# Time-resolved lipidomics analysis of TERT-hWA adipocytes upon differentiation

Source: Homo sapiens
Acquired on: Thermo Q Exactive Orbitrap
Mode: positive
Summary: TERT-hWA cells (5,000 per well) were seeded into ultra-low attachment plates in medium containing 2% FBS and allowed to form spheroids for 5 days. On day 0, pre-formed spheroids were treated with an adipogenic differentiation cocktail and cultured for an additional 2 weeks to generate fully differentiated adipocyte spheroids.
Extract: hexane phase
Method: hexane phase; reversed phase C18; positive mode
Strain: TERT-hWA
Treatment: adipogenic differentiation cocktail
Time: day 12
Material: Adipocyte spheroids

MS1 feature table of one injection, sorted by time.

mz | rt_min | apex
320.8687 | 0.23 | 1.3e4
305.8982 | 0.23 | 1.0e4
524.7694 | 0.37 | 1.0e4
688.5215 | 0.41 | 9.6e3
354.8221 | 0.41 | 9.4e3
318.2430 | 0.50 | 1.1e4
265.1649 | 0.50 | 1.1e4
429.2616 | 0.50 | 1.1e4
411.1725 | 0.55 | 1.1e4
282.2076 | 0.55 | 9.8e3
251.0004 | 0.59 | 1.1e4
460.2757 | 0.77 | 4.1e5
330.2122 | 0.77 | 3.8e5
420.8854 | 0.77 | 2.7e5
474.2913 | 0.77 | 2.6e5
352.8978 | 0.77 | 2.6e5
488.8730 | 0.77 | 2.5e5
624.8478 | 0.77 | 2.3e5
504.3020 | 0.77 | 2.1e5
498.9019 | 0.77 | 2.0e5
556.8605 | 0.77 | 1.9e5
566.8890 | 0.77 | 1.7e5
478.8444 | 0.77 | 1.6e5
410.8566 | 0.77 | 1.5e5
383.2044 | 0.77 | 1.3e5
354.8947 | 0.77 | 1.0e5
342.8688 | 0.77 | 1.0e5
457.2777 | 0.77 | 1.0e5
634.8763 | 0.77 | 9.6e4
412.8536 | 0.77 | 8.5e4
251.1647 | 0.77 | 7.8e4
257.1363 | 0.77 | 7.1e4
422.8824 | 0.77 | 6.7e4
311.1702 | 0.82 | 4.2e5
282.1550 | 0.82 | 4.0e5
362.9266 | 0.82 | 3.8e5
430.2653 | 0.82 | 3.3e5
253.1648 | 0.82 | 3.0e5
490.3228 | 0.82 | 3.0e5
430.9142 | 0.82 | 3.0e5
